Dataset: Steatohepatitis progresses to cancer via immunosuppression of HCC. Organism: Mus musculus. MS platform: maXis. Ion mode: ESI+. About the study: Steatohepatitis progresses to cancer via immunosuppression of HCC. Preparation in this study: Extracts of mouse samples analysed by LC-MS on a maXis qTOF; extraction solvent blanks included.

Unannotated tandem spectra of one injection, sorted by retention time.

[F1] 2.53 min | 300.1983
M/Z, int
86.096, 0.11
102.094, 0.07
110.063, 0.04
123.113, 0.23
132.100, 0.07
142.080, 0.04
142.119, 0.05
146.063, 0.04
159.087, 0.04
168.009, 0.05
192.002, 0.06
193.138, 0.91
202.107, 0.11
216.120, 0.12
217.124, 0.04
219.098, 0.04
224.038, 0.04
253.141, 0.04
255.115, 0.04
259.117, 0.04
266.043, 0.08
266.158, 0.04
269.162, 0.10
271.276, 0.04
281.213, 0.05
285.116, 0.05
296.107, 0.06
300.198, 1.00

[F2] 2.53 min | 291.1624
M/Z, int
85.065, 0.09
130.067, 0.08
131.033, 0.09
144.084, 0.10
145.073, 0.09
156.102, 0.10
157.106, 0.11
163.067, 0.11
186.037, 0.09
195.078, 0.11
201.048, 0.13
206.070, 0.09
215.132, 0.11
222.194, 0.12
234.060, 0.12
235.068, 0.08
253.056, 0.09
260.108, 0.08
261.930, 0.11
263.067, 0.11
264.167, 0.08
267.067, 0.08
267.099, 0.09
271.167, 0.14
277.072, 0.09
278.055, 0.21
280.066, 0.08
291.161, 1.00

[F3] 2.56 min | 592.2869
M/Z, int
102.054, 0.19
120.078, 0.32
129.102, 0.14
136.074, 0.22
219.160, 0.13
221.131, 0.13
286.140, 0.13
290.047, 0.14
292.133, 0.16
311.144, 0.13
329.118, 0.15
355.205, 0.15
380.128, 0.13
389.108, 0.15
403.198, 0.14
421.059, 0.17
422.651, 0.13
423.111, 0.13
467.077, 0.15
484.751, 0.16
568.697, 0.15
576.786, 0.13
582.220, 0.15
583.281, 0.22
589.283, 0.16
590.249, 0.19
590.763, 0.13
592.286, 1.00

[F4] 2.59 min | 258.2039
M/Z, int
80.110, 0.12
81.072, 0.12
85.104, 0.21
98.970, 0.12
102.090, 0.09
124.085, 0.11
134.089, 0.09
149.007, 0.11
155.976, 0.13
157.064, 0.10
158.997, 0.08
172.792, 0.09
185.936, 0.14
190.077, 0.09
191.002, 0.10
195.046, 0.11
197.002, 0.09
202.084, 0.15
212.130, 0.13
212.991, 0.16
219.117, 0.12
221.044, 0.12
223.042, 0.11
238.063, 0.09
239.226, 0.09
240.199, 0.24
242.086, 0.09
258.201, 1.00

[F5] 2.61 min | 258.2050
M/Z, int
81.070, 0.05
116.989, 0.06
121.107, 0.06
131.001, 0.06
139.112, 0.05
150.968, 0.05
155.974, 0.10
156.973, 0.05
158.991, 0.04
166.975, 0.05
167.015, 0.06
177.165, 0.04
189.107, 0.07
191.876, 0.04
198.062, 0.04
202.996, 0.04
204.071, 0.09
212.138, 0.06
217.117, 0.05
219.202, 0.05
224.060, 0.06
231.153, 0.04
234.156, 0.05
236.140, 0.06
239.199, 0.04
240.080, 0.07
240.192, 0.25
258.202, 1.00

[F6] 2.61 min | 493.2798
M/Z, int
120.055, 0.08
127.052, 0.06
155.118, 0.07
169.132, 0.09
171.126, 0.07
201.122, 0.07
215.136, 0.08
237.093, 0.06
243.137, 0.08
245.168, 0.06
265.082, 0.22
267.119, 0.11
270.135, 0.06
271.098, 0.06
273.126, 0.07
296.104, 0.06
300.168, 0.06
359.112, 0.10
371.081, 0.11
428.199, 0.06
430.424, 0.08
464.242, 0.07
472.743, 0.08
477.196, 0.06
482.747, 0.07
491.242, 0.07
491.269, 0.11
493.279, 1.00

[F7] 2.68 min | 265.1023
M/Z, int
98.017, 0.08
113.049, 0.08
119.048, 0.06
134.065, 0.04
138.069, 0.05
141.075, 0.06
147.112, 0.05
160.071, 0.07
175.075, 0.05
178.034, 0.04
191.115, 0.08
192.075, 0.04
194.069, 0.07
195.054, 0.08
198.042, 0.07
199.004, 0.03
201.113, 0.04
206.016, 0.05
220.997, 0.05
221.982, 0.07
223.025, 0.05
224.875, 0.07
241.033, 0.20
249.104, 0.06
257.151, 0.11
265.101, 1.00

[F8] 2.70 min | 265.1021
M/Z, int
98.974, 0.11
99.044, 0.19
101.947, 0.10
114.050, 0.05
123.119, 0.14
137.071, 0.09
153.067, 0.11
157.974, 0.08
170.962, 0.11
177.041, 0.09
180.131, 0.11
191.066, 0.11
192.148, 0.04
195.017, 0.11
205.017, 0.19
205.074, 0.12
212.068, 0.10
220.118, 0.07
223.024, 0.10
226.011, 0.11
227.151, 0.05
233.017, 0.19
241.040, 0.22
243.109, 0.09
248.100, 0.06
255.051, 0.06
261.723, 0.08
265.100, 1.00

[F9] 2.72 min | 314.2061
M/Z, int
85.016, 0.07
107.082, 0.07
111.053, 0.05
129.117, 0.06
130.083, 0.15
153.105, 0.05
154.099, 0.07
157.130, 0.05
164.975, 0.07
172.106, 0.35
175.112, 0.07
183.029, 0.06
185.128, 0.12
195.030, 0.07
226.149, 0.06
245.025, 0.06
250.010, 0.05
253.034, 0.06
254.988, 0.07
257.178, 0.06
261.068, 0.05
266.138, 0.06
267.048, 0.09
287.099, 0.06
304.795, 0.06
306.672, 0.05
312.157, 0.07
314.206, 1.00

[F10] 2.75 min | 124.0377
M/Z, int
80.052, 0.04
113.955, 0.05
116.970, 0.06
124.037, 1.00

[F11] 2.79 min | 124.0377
M/Z, int
79.023, 0.07
80.054, 0.08
100.930, 0.05
113.966, 0.06
117.958, 0.05
124.038, 1.00

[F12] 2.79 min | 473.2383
M/Z, int
111.043, 0.07
130.052, 0.06
133.062, 0.07
143.079, 0.07
248.150, 0.06
255.100, 0.29
256.046, 0.07
265.110, 0.07
273.087, 0.07
280.207, 0.07
282.087, 0.11
283.103, 0.06
316.144, 0.06
327.139, 0.07
344.030, 0.06
367.196, 0.07
368.176, 0.11
369.179, 0.10
373.110, 0.07
396.132, 0.06
410.204, 0.13
417.149, 0.06
438.195, 0.07
439.196, 0.08
464.256, 0.06
471.156, 0.06
471.208, 0.08
473.236, 1.00

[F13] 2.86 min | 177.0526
M/Z, int
94.907, 0.11
98.975, 0.10
112.991, 0.06
116.001, 0.09
119.052, 0.12
131.047, 0.08
133.041, 0.05
134.940, 0.09
139.038, 0.09
145.036, 0.09
145.063, 0.08
149.057, 0.13
152.966, 0.09
157.076, 0.16
159.073, 0.08
167.022, 0.09
173.051, 0.09
177.052, 1.00

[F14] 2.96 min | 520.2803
M/Z, int
116.070, 0.18
120.077, 0.19
128.082, 0.14
136.074, 0.16
154.940, 0.11
156.104, 0.12
165.099, 0.17
177.055, 0.19
185.089, 0.11
206.118, 0.20
211.140, 0.11
229.157, 0.16
239.144, 0.13
256.007, 0.14
262.106, 0.11
263.059, 0.12
289.980, 0.13
341.101, 0.18
345.149, 0.14
352.779, 0.13
382.038, 0.12
414.021, 0.14
425.241, 0.22
498.493, 0.19
500.232, 0.13
516.701, 0.12
517.225, 0.12
520.278, 1.00

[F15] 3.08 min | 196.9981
M/Z, int
94.964, 0.07
111.984, 0.19
121.958, 0.08
131.004, 0.09
132.954, 0.24
133.965, 0.07
137.104, 0.10
144.072, 0.17
150.965, 0.34
152.102, 0.07
155.973, 0.97
160.989, 0.04
173.983, 1.00
180.990, 0.06
182.105, 0.15
184.133, 0.14
186.882, 0.07
186.988, 0.08
189.017, 0.11

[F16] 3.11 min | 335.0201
M/Z, int
111.071, 0.04
114.066, 0.04
124.075, 0.04
133.065, 0.03
136.059, 0.04
137.022, 0.07
146.073, 0.04
147.078, 0.03
196.049, 0.03
199.074, 0.03
227.077, 0.06
237.024, 0.03
241.974, 0.04
245.089, 0.04
255.064, 1.00
256.067, 0.10
257.081, 0.08
279.116, 0.05
296.093, 0.04
298.739, 0.04
311.677, 0.03
314.947, 0.04
319.159, 0.04
323.683, 0.04
325.129, 0.04
333.155, 0.09
333.277, 0.07
335.022, 0.56

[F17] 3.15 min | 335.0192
M/Z, int
107.052, 0.04
123.114, 0.07
152.061, 0.05
185.052, 0.04
207.148, 0.05
220.017, 0.04
227.067, 0.06
242.188, 0.04
247.181, 0.04
255.064, 1.00
256.068, 0.19
257.079, 0.04
261.849, 0.06
263.006, 0.05
288.183, 0.04
292.172, 0.05
295.046, 0.04
302.190, 0.05
311.038, 0.04
314.111, 0.04
315.124, 0.05
329.280, 0.04
330.707, 0.06
332.835, 0.07
332.866, 0.07
333.227, 0.04
333.273, 0.09
335.019, 0.41

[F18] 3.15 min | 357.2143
M/Z, int
86.101, 0.15
123.044, 0.14
128.880, 0.14
128.947, 0.15
130.086, 0.15
141.125, 0.12
150.087, 0.13
157.981, 0.12
159.063, 0.14
163.074, 0.13
168.033, 0.13
202.102, 0.25
203.980, 0.14
204.063, 0.17
216.120, 0.64
220.137, 0.13
234.896, 0.12
250.154, 0.80
251.034, 0.13
276.151, 0.12
277.046, 0.42
282.054, 0.12
298.173, 0.12
299.104, 0.14
316.127, 0.12
327.078, 0.12
334.106, 0.12
357.214, 1.00

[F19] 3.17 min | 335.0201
M/Z, int
86.033, 0.05
123.127, 0.09
137.027, 0.14
143.094, 0.05
161.093, 0.07
190.121, 0.11
193.136, 0.06
199.079, 0.06
213.158, 0.05
216.121, 0.08
217.087, 0.07
227.140, 0.05
237.050, 0.06
248.172, 0.05
255.064, 1.00
256.016, 0.05
256.063, 0.08
276.926, 0.07
279.079, 0.05
288.075, 0.05
294.001, 0.05
303.178, 0.05
311.196, 0.06
332.867, 0.09
333.103, 0.06
333.201, 0.07
333.278, 0.18
335.018, 0.70

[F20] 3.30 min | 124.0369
M/Z, int
84.960, 0.05
85.949, 0.04
96.040, 0.06
99.939, 0.06
100.948, 0.04
109.941, 0.05
113.963, 0.12
114.020, 0.10
124.038, 1.00

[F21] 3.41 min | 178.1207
M/Z, int
123.962, 0.09
149.009, 0.08
151.000, 0.08
161.025, 0.13
167.020, 0.06
178.120, 1.00

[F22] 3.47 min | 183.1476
M/Z, int
100.075, 0.02
137.034, 0.02
140.078, 0.02
141.933, 0.03
141.955, 0.13
142.024, 0.02
143.997, 0.02
145.041, 0.03
156.136, 0.66
157.141, 0.12
159.964, 0.10
160.051, 0.04
160.983, 0.03
162.130, 0.02
171.036, 0.03
176.983, 0.02
183.147, 1.00

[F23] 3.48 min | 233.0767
M/Z, int
149.011, 0.10
156.080, 0.12
161.095, 0.08
187.140, 0.05
189.013, 0.08
192.932, 0.08
201.116, 0.05
209.011, 0.06
216.093, 0.07
216.141, 0.11
217.157, 0.06
217.983, 0.06
220.003, 0.04
233.075, 1.00

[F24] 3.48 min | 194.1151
M/Z, int
91.054, 0.08
109.100, 0.06
130.994, 0.06
131.926, 0.06
133.100, 0.06
135.046, 0.20
157.012, 0.07
160.030, 0.13
164.986, 0.24
170.957, 0.08
171.983, 0.06
172.106, 0.10
183.029, 0.07
194.116, 1.00

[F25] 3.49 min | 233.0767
M/Z, int
86.095, 0.07
90.976, 0.06
127.048, 0.06
133.028, 0.07
142.954, 0.05
144.989, 0.08
156.074, 0.06
161.007, 0.07
161.059, 0.08
174.100, 0.10
179.144, 0.08
189.092, 0.06
190.089, 0.06
195.969, 0.05
208.954, 0.05
211.144, 0.06
216.001, 0.06
216.136, 0.07
218.886, 0.11
221.092, 0.11
233.074, 1.00

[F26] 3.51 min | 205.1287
M/Z, int
121.033, 0.05
121.969, 0.05
130.960, 0.07
130.999, 0.05
140.070, 0.07
144.992, 0.04
160.079, 0.06
163.013, 0.04
163.035, 0.06
169.123, 0.07
176.030, 0.04
178.122, 0.15
181.059, 0.04
181.998, 0.05
186.079, 0.06
187.113, 0.05
188.068, 0.03
205.128, 1.00

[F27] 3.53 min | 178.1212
M/Z, int
98.972, 0.07
104.053, 0.04
119.048, 0.03
131.000, 0.14
149.010, 0.12
155.027, 0.05
167.013, 0.08
174.979, 0.04
178.119, 1.00

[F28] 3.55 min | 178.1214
M/Z, int
83.997, 0.14
120.055, 0.12
121.006, 0.10
131.001, 0.16
131.999, 0.11
167.027, 0.11
178.119, 1.00

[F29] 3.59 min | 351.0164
M/Z, int
149.026, 0.04
153.020, 0.05
183.085, 0.05
191.145, 0.03
207.173, 0.03
215.074, 0.04
253.047, 0.06
258.007, 0.03
271.059, 1.00
271.814, 0.03
272.055, 0.08
273.069, 0.03
296.157, 0.03
311.139, 0.04
335.144, 0.03
351.014, 0.35

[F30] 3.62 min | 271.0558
M/Z, int
131.000, 0.07
131.081, 0.06
135.017, 0.10
141.066, 0.12
150.959, 0.08
159.017, 0.10
169.063, 0.07
188.034, 0.13
191.947, 0.11
196.032, 0.08
205.180, 0.13
208.042, 0.07
210.087, 0.13
211.082, 0.07
215.070, 0.07
217.114, 0.05
226.087, 0.06
229.023, 0.06
231.052, 0.05
234.046, 0.08
243.061, 0.07
248.992, 0.05
269.132, 0.13
269.203, 0.06
271.059, 1.00
